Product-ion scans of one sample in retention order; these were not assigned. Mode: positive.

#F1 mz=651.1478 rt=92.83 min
157.122 (451), 175.133 (999), 233.174 (469), 265.962 (204), 389.251 (169), 447.292 (216), 505.334 (232), 563.376 (207), 621.417 (228), 649.435 (176)

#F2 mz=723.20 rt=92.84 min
157.122 (412), 175.133 (999), 233.174 (459), 389.251 (406), 447.292 (527), 505.334 (531), 563.376 (514), 621.418 (512), 679.460 (624), 721.471 (312)

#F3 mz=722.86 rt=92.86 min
157.122 (449), 175.133 (999), 233.175 (516), 389.251 (376), 447.292 (463), 505.334 (518), 563.376 (513), 621.418 (505), 679.460 (580), 680.464 (240)

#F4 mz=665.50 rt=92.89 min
157.122 (417), 175.133 (999), 233.175 (474), 389.251 (557), 447.292 (722), 495.265 (304), 505.334 (599), 563.376 (560), 621.418 (531), 663.456 (271)

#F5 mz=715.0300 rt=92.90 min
149.023 (291), 157.122 (398), 175.133 (999), 227.200 (563), 233.175 (468), 447.293 (280), 505.335 (348), 563.377 (319), 621.418 (319), 679.460 (315)

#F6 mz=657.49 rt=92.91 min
157.122 (477), 175.133 (999), 227.200 (214), 233.175 (461), 389.250 (325), 447.292 (425), 505.334 (439), 563.377 (399), 621.418 (397), 622.420 (133)

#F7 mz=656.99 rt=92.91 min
157.122 (467), 159.138 (110), 175.133 (999), 227.200 (191), 233.175 (410), 389.250 (222), 447.293 (304), 505.334 (317), 563.377 (303), 621.418 (299)

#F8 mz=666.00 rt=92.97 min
157.122 (409), 175.133 (999), 233.175 (444), 331.208 (268), 359.028 (201), 389.250 (623), 447.292 (713), 505.334 (707), 563.376 (627), 621.418 (635)

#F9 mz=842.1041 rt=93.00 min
117.091 (999), 175.133 (538), 389.250 (636), 447.293 (857), 505.334 (779), 563.378 (857), 621.418 (899), 679.460 (913), 737.501 (893), 795.542 (831)

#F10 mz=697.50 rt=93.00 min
175.133 (745), 233.175 (345), 389.250 (777), 413.266 (352), 447.292 (999), 505.334 (951), 506.338 (282), 563.376 (879), 621.418 (783), 679.459 (780)

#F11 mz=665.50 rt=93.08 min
157.122 (403), 175.133 (904), 233.174 (379), 389.250 (734), 447.293 (999), 495.265 (446), 505.335 (876), 563.376 (724), 621.419 (825), 663.461 (803)

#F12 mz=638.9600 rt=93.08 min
157.122 (356), 175.133 (865), 233.175 (381), 331.209 (345), 389.251 (816), 447.293 (999), 505.335 (886), 563.377 (807), 621.418 (698), 622.421 (299)

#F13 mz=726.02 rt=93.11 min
157.122 (309), 175.133 (654), 233.175 (337), 389.251 (885), 447.293 (999), 505.334 (947), 563.376 (850), 621.418 (850), 622.420 (315), 679.460 (737)

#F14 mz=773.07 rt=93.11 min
175.133 (999), 233.175 (495), 383.204 (715), 413.266 (700), 505.335 (437), 563.377 (453), 621.419 (455), 679.460 (492), 737.501 (547), 771.486 (794)

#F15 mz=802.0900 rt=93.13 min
175.133 (67), 301.141 (254), 413.266 (999), 414.269 (113), 447.292 (47), 563.377 (52), 621.419 (51), 679.460 (62), 737.502 (61), 795.543 (66)

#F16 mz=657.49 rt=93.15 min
157.122 (396), 159.138 (112), 175.133 (999), 227.200 (192), 233.175 (435), 389.251 (299), 447.292 (361), 505.333 (404), 563.377 (292), 621.417 (397)

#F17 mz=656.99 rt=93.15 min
157.122 (498), 175.133 (999), 227.201 (193), 233.175 (435), 389.251 (246), 413.266 (129), 447.292 (360), 505.335 (369), 563.376 (340), 621.418 (358)

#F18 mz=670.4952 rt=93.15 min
149.023 (999), 157.122 (320), 175.133 (879), 227.200 (768), 233.174 (421), 389.251 (286), 447.292 (340), 505.334 (338), 563.376 (307), 621.418 (263)

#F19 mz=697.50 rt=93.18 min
175.133 (737), 233.175 (392), 331.209 (333), 389.251 (885), 413.266 (423), 447.292 (999), 505.334 (995), 563.376 (899), 621.418 (919), 679.459 (834)

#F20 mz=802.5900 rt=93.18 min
175.133 (56), 189.016 (38), 301.141 (280), 413.266 (999), 414.269 (200), 447.292 (41), 621.417 (36), 679.459 (38), 737.502 (41), 795.545 (47)

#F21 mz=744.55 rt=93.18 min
157.122 (448), 175.133 (999), 233.175 (521), 389.250 (508), 447.293 (766), 505.334 (662), 563.377 (616), 621.418 (684), 679.459 (649), 737.503 (808)

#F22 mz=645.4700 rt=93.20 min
175.133 (768), 233.174 (393), 389.251 (772), 409.267 (390), 447.292 (999), 505.335 (868), 563.377 (859), 621.418 (989), 622.421 (402), 642.939 (611)

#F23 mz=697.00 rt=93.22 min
157.123 (317), 175.133 (735), 233.175 (391), 389.251 (725), 413.266 (340), 447.293 (999), 505.335 (885), 563.376 (758), 621.418 (726), 679.460 (582)

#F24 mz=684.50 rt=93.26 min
149.023 (397), 157.122 (436), 175.133 (999), 233.175 (492), 389.250 (441), 447.292 (622), 505.334 (519), 563.376 (508), 621.418 (520), 679.460 (614)

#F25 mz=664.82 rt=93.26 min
157.122 (446), 175.133 (999), 233.175 (441), 389.251 (277), 438.288 (154), 447.293 (389), 495.265 (298), 505.335 (335), 563.376 (407), 621.419 (419)

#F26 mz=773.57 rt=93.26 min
175.133 (999), 233.175 (517), 383.204 (337), 447.293 (291), 505.334 (315), 563.376 (290), 621.418 (271), 679.461 (342), 737.502 (263), 771.490 (248)

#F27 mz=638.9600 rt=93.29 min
157.122 (382), 175.133 (910), 233.175 (446), 331.209 (270), 389.251 (863), 447.292 (999), 505.334 (916), 563.377 (767), 621.419 (648), 622.422 (247)

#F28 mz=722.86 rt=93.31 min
157.122 (413), 175.133 (999), 233.175 (502), 389.251 (327), 438.288 (176), 447.292 (361), 505.335 (358), 563.377 (358), 621.418 (408), 679.461 (453)

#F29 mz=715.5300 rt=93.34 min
157.122 (401), 175.133 (999), 227.201 (631), 233.175 (459), 389.251 (370), 447.294 (481), 505.334 (443), 563.376 (483), 621.417 (439), 679.461 (522)

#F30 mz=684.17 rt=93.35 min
149.023 (385), 157.122 (431), 175.133 (999), 233.174 (493), 389.250 (513), 447.293 (629), 505.335 (620), 563.377 (662), 621.419 (671), 679.460 (778)

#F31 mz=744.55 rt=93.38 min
157.122 (471), 175.133 (999), 233.175 (466), 389.251 (521), 447.292 (735), 505.334 (675), 563.376 (611), 621.419 (670), 679.461 (776), 737.503 (848)

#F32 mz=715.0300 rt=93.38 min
149.023 (265), 157.122 (421), 175.133 (999), 227.200 (468), 233.175 (519), 447.292 (216), 505.335 (233), 563.376 (218), 621.418 (226), 679.460 (280)

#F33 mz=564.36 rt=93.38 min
117.091 (111), 133.086 (427), 172.094 (620), 173.079 (137), 405.823 (98), 407.817 (589), 423.832 (145), 425.827 (999), 443.839 (250), 481.817 (595)

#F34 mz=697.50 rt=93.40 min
175.133 (709), 233.174 (371), 331.209 (319), 389.251 (841), 413.266 (292), 447.293 (999), 505.335 (937), 563.377 (833), 621.418 (764), 679.460 (699)

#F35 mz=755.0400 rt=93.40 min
175.133 (821), 233.174 (398), 389.250 (739), 447.293 (999), 505.334 (958), 563.376 (880), 621.418 (912), 622.421 (334), 679.460 (788), 737.502 (718)

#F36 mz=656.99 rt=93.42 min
157.122 (420), 159.138 (103), 175.133 (999), 227.200 (156), 233.175 (412), 389.250 (191), 447.292 (284), 505.334 (326), 563.375 (316), 621.418 (331)

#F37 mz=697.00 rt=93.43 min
175.133 (552), 331.209 (331), 389.251 (871), 413.266 (393), 447.292 (999), 505.334 (802), 563.376 (752), 621.417 (675), 622.421 (271), 679.460 (622)

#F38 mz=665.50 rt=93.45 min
157.122 (395), 175.133 (999), 233.174 (423), 389.250 (518), 447.293 (597), 495.266 (233), 505.334 (529), 563.375 (517), 621.419 (535), 663.460 (295)

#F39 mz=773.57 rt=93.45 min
175.133 (999), 233.174 (472), 383.204 (508), 413.265 (471), 447.291 (449), 505.334 (482), 563.376 (548), 621.417 (401), 679.460 (638), 771.489 (710)

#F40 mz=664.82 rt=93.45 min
157.122 (443), 175.133 (999), 233.174 (457), 389.250 (238), 439.202 (154), 447.292 (311), 495.265 (349), 505.334 (325), 563.377 (353), 621.417 (356)

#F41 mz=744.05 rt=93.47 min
157.122 (393), 175.133 (999), 233.175 (428), 389.251 (448), 447.292 (477), 505.334 (442), 563.377 (492), 621.419 (580), 679.458 (534), 737.502 (643)

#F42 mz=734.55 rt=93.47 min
157.122 (395), 175.133 (999), 184.073 (396), 233.175 (425), 389.250 (199), 447.292 (287), 505.335 (326), 563.377 (321), 621.419 (320), 679.460 (413)

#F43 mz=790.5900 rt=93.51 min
175.133 (685), 233.175 (254), 621.417 (149), 679.459 (212), 737.500 (196), 757.519 (199), 758.025 (146), 788.044 (999), 788.545 (527), 789.046 (182)

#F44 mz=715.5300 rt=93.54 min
149.023 (325), 157.122 (460), 175.133 (999), 227.201 (733), 233.175 (471), 447.292 (381), 505.334 (406), 563.376 (431), 621.418 (411), 679.460 (471)

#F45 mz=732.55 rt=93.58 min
157.122 (347), 175.133 (999), 184.073 (511), 233.175 (444), 505.334 (161), 563.375 (150), 621.419 (162), 679.460 (195), 730.003 (352), 730.503 (189)

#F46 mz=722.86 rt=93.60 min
157.122 (364), 175.133 (999), 233.175 (418), 389.251 (384), 438.287 (241), 447.292 (486), 505.334 (504), 563.377 (469), 621.418 (502), 679.460 (593)

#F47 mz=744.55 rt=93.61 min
157.122 (420), 175.133 (999), 233.175 (500), 389.251 (345), 447.293 (441), 505.334 (413), 563.376 (410), 621.418 (407), 679.459 (451), 737.503 (483)

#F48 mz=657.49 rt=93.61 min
157.122 (403), 175.133 (999), 227.201 (282), 233.175 (427), 389.251 (399), 413.265 (173), 447.292 (524), 505.335 (469), 563.377 (481), 621.417 (495)

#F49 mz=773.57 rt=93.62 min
175.133 (999), 383.203 (673), 413.267 (565), 447.293 (813), 505.335 (627), 563.376 (758), 621.418 (820), 679.459 (756), 737.500 (700), 771.486 (776)

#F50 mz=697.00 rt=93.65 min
157.122 (457), 175.133 (999), 233.175 (463), 389.251 (596), 413.266 (344), 447.293 (728), 505.335 (701), 563.377 (632), 621.417 (607), 679.460 (510)

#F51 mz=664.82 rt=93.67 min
157.122 (456), 175.133 (999), 233.174 (454), 389.251 (308), 438.287 (169), 447.293 (411), 495.265 (388), 505.334 (392), 563.377 (371), 621.418 (385)

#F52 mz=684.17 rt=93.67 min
149.023 (341), 157.122 (449), 175.133 (999), 233.175 (476), 389.250 (386), 447.292 (459), 505.334 (484), 563.376 (473), 621.418 (493), 679.460 (610)

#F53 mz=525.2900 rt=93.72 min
377.806 (49), 407.817 (109), 408.818 (38), 420.808 (123), 422.803 (231), 425.827 (150), 426.828 (60), 443.838 (39), 481.816 (55), 525.287 (999)

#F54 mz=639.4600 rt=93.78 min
157.122 (347), 175.133 (798), 233.175 (405), 331.209 (330), 389.251 (890), 447.293 (999), 448.296 (282), 505.334 (842), 563.376 (720), 621.418 (639)

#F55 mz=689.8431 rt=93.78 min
149.023 (503), 157.122 (388), 175.133 (999), 233.175 (497), 413.266 (329), 447.292 (280), 505.334 (283), 563.376 (278), 621.419 (316), 679.460 (337)

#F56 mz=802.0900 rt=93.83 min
167.034 (52), 175.133 (88), 189.016 (49), 301.141 (267), 413.266 (999), 414.270 (110), 563.374 (45), 679.461 (48), 737.503 (59), 795.543 (61)

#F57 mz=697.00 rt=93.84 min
157.122 (331), 175.133 (773), 233.174 (466), 389.251 (758), 413.266 (410), 447.292 (999), 505.334 (928), 563.376 (784), 621.418 (733), 679.461 (715)

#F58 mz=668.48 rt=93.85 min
157.122 (375), 175.133 (974), 233.175 (365), 313.198 (264), 331.209 (312), 389.251 (863), 447.293 (999), 505.334 (881), 563.376 (722), 621.418 (684)

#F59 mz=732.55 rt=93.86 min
157.122 (349), 175.133 (999), 184.073 (290), 233.175 (465), 447.291 (134), 505.334 (150), 563.376 (165), 621.417 (181), 679.458 (194), 729.999 (153)

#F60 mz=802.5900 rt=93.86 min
175.133 (65), 189.016 (42), 301.141 (270), 302.144 (37), 413.266 (999), 414.269 (221), 447.292 (40), 679.459 (37), 737.500 (51), 795.545 (48)

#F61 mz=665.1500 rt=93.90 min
157.122 (461), 175.133 (999), 233.175 (438), 389.250 (221), 447.292 (311), 495.266 (326), 505.334 (331), 563.376 (323), 621.417 (350), 663.462 (212)

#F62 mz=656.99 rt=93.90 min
149.023 (109), 157.122 (465), 175.133 (999), 227.200 (112), 233.175 (414), 389.251 (229), 447.293 (309), 505.334 (351), 563.378 (323), 621.420 (315)

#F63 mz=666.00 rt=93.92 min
157.122 (440), 175.133 (999), 233.174 (501), 331.208 (303), 389.251 (690), 447.293 (856), 495.264 (185), 505.334 (683), 563.377 (694), 621.417 (629)

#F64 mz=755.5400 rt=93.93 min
157.122 (331), 175.133 (785), 233.175 (406), 389.251 (720), 447.293 (999), 505.335 (883), 563.376 (891), 621.418 (917), 679.460 (863), 737.502 (695)

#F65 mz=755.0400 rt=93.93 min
157.122 (384), 175.133 (946), 233.175 (405), 389.250 (758), 447.293 (999), 505.335 (958), 563.377 (953), 621.418 (869), 679.459 (903), 737.503 (760)

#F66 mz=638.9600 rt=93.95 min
157.122 (351), 175.133 (936), 233.174 (371), 331.208 (300), 389.251 (819), 447.293 (999), 448.296 (260), 505.334 (958), 563.376 (740), 621.418 (679)

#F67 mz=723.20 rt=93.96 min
157.122 (458), 175.133 (999), 233.175 (506), 389.251 (476), 447.292 (633), 505.335 (546), 563.376 (584), 621.419 (656), 679.460 (778), 721.471 (550)

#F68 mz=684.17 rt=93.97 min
149.023 (346), 157.122 (380), 175.133 (999), 233.175 (479), 389.251 (378), 447.292 (501), 505.335 (528), 563.377 (472), 621.419 (560), 679.459 (583)

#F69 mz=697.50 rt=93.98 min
157.122 (294), 175.133 (787), 233.175 (403), 331.209 (280), 389.251 (719), 447.292 (999), 505.334 (846), 563.377 (739), 621.418 (805), 679.461 (648)

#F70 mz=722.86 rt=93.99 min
157.122 (420), 175.133 (999), 233.175 (450), 389.250 (359), 447.292 (427), 505.335 (418), 563.377 (388), 621.419 (466), 679.460 (533), 680.464 (225)

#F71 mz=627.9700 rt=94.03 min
149.023 (563), 157.122 (203), 175.133 (456), 227.200 (999), 233.175 (181), 422.803 (460), 447.293 (213), 505.334 (187), 563.376 (165), 621.419 (194)

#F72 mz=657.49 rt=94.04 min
157.122 (460), 175.133 (999), 227.201 (130), 233.175 (453), 389.251 (265), 447.292 (413), 505.334 (354), 563.377 (366), 621.418 (397), 622.424 (115)

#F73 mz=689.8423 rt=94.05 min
149.023 (429), 157.122 (397), 175.133 (999), 233.175 (448), 413.266 (270), 447.292 (328), 505.334 (291), 563.377 (280), 621.419 (288), 679.460 (303)

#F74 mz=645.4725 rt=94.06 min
157.122 (410), 175.133 (999), 233.175 (450), 389.250 (467), 447.292 (644), 505.335 (681), 563.377 (633), 564.380 (224), 621.418 (724), 622.424 (231)

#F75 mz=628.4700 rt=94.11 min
149.023 (594), 157.122 (235), 175.133 (443), 227.201 (999), 233.175 (203), 389.251 (180), 422.804 (585), 447.292 (235), 563.377 (176), 621.420 (201)

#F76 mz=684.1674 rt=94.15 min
149.023 (336), 157.122 (432), 175.133 (999), 233.175 (461), 389.251 (217), 447.293 (300), 505.335 (261), 563.377 (288), 621.418 (304), 679.460 (331)

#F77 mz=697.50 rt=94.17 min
175.133 (695), 233.174 (338), 389.250 (797), 413.266 (353), 447.292 (999), 448.296 (301), 505.334 (963), 563.376 (810), 621.418 (739), 679.459 (775)

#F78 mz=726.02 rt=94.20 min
175.133 (615), 331.209 (297), 389.250 (813), 447.293 (999), 505.334 (910), 563.377 (857), 564.381 (317), 621.418 (775), 622.421 (287), 679.460 (784)

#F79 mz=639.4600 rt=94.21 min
175.133 (354), 313.198 (268), 331.209 (334), 389.251 (736), 447.292 (999), 505.335 (771), 563.376 (632), 564.381 (204), 621.418 (579), 622.421 (206)

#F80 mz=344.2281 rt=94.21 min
62.061 (38), 87.045 (45), 89.060 (999), 90.064 (51), 98.985 (335), 133.086 (389), 174.992 (43), 177.112 (43)

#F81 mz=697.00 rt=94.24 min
157.122 (376), 175.133 (990), 233.174 (467), 389.251 (839), 413.266 (459), 447.293 (993), 505.334 (999), 563.376 (949), 621.418 (768), 679.460 (709)

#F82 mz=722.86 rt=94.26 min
157.122 (423), 175.133 (999), 233.175 (459), 389.250 (310), 447.292 (450), 467.308 (175), 505.334 (441), 563.376 (466), 621.418 (485), 679.460 (497)

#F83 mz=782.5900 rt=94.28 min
175.133 (568), 389.250 (583), 393.297 (999), 413.266 (415), 447.293 (652), 505.334 (706), 563.376 (619), 621.418 (708), 679.460 (745), 737.501 (743)

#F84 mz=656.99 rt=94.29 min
291.217 (598), 309.228 (344), 367.270 (366), 389.251 (664), 413.266 (426), 425.311 (281), 447.292 (771), 505.335 (745), 563.377 (748), 621.419 (999)

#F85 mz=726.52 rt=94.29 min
175.133 (618), 233.175 (295), 389.250 (851), 447.292 (999), 505.335 (791), 506.338 (272), 563.376 (785), 621.419 (791), 679.459 (665), 680.465 (317)

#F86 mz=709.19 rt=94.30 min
157.122 (372), 175.133 (999), 233.175 (502), 447.293 (231), 563.377 (238), 621.418 (237), 679.461 (287), 706.817 (334), 707.152 (297), 707.487 (760)

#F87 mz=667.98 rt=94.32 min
157.122 (348), 175.133 (999), 233.175 (399), 331.208 (285), 389.251 (608), 447.292 (760), 505.335 (749), 563.376 (548), 564.380 (209), 621.417 (579)

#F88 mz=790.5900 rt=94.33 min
175.133 (999), 233.175 (488), 291.216 (119), 447.291 (123), 505.336 (133), 621.417 (160), 679.460 (170), 737.501 (188), 788.043 (372), 788.544 (131)

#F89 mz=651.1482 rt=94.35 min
149.024 (105), 157.122 (420), 175.133 (999), 176.136 (131), 233.175 (415), 265.961 (109), 505.330 (98), 563.378 (93), 621.417 (115), 649.419 (110)

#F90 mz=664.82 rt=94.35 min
157.122 (443), 175.133 (999), 233.174 (458), 389.250 (355), 447.293 (460), 467.309 (196), 495.264 (372), 505.334 (432), 563.376 (419), 621.418 (460)

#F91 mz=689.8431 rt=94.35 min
149.023 (399), 157.122 (373), 175.133 (999), 233.174 (479), 389.251 (286), 413.266 (330), 447.293 (334), 505.335 (317), 563.377 (319), 679.460 (371)

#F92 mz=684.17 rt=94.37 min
149.023 (476), 157.122 (524), 175.133 (999), 233.175 (506), 389.251 (506), 447.293 (682), 505.334 (592), 563.377 (650), 621.419 (706), 679.461 (851)

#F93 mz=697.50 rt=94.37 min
175.133 (679), 233.175 (354), 331.209 (288), 389.251 (829), 413.266 (421), 447.293 (999), 505.335 (901), 563.377 (831), 621.418 (759), 679.460 (698)

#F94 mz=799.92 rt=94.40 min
167.034 (999), 175.133 (608), 447.293 (407), 505.335 (425), 563.377 (378), 621.418 (432), 679.462 (421), 737.501 (547), 795.545 (541), 797.551 (366)

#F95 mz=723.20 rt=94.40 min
157.122 (431), 175.133 (999), 233.175 (466), 389.251 (255), 447.293 (373), 505.334 (321), 563.376 (330), 621.418 (396), 679.460 (409), 721.472 (181)

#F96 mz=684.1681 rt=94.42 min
149.023 (298), 157.122 (433), 175.133 (999), 233.175 (512), 389.250 (390), 447.292 (456), 505.334 (476), 563.377 (432), 621.418 (438), 679.459 (534)

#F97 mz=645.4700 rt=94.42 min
157.122 (457), 175.133 (999), 233.175 (500), 389.251 (555), 438.287 (293), 447.293 (706), 505.334 (701), 563.377 (710), 621.419 (749), 642.940 (276)

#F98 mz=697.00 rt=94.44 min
157.122 (387), 175.133 (934), 233.175 (461), 389.251 (851), 413.266 (354), 447.293 (999), 505.335 (879), 563.377 (785), 621.419 (759), 679.460 (668)

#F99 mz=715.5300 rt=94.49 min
149.023 (321), 157.122 (400), 175.133 (999), 227.200 (632), 233.174 (468), 447.293 (314), 505.335 (271), 563.378 (348), 621.419 (358), 679.461 (420)

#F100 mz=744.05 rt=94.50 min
157.122 (444), 175.133 (999), 233.175 (465), 389.251 (451), 447.293 (632), 505.334 (563), 563.377 (530), 621.419 (607), 679.460 (663), 737.502 (718)

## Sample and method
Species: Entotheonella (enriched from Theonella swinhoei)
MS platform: Q Exactive
Data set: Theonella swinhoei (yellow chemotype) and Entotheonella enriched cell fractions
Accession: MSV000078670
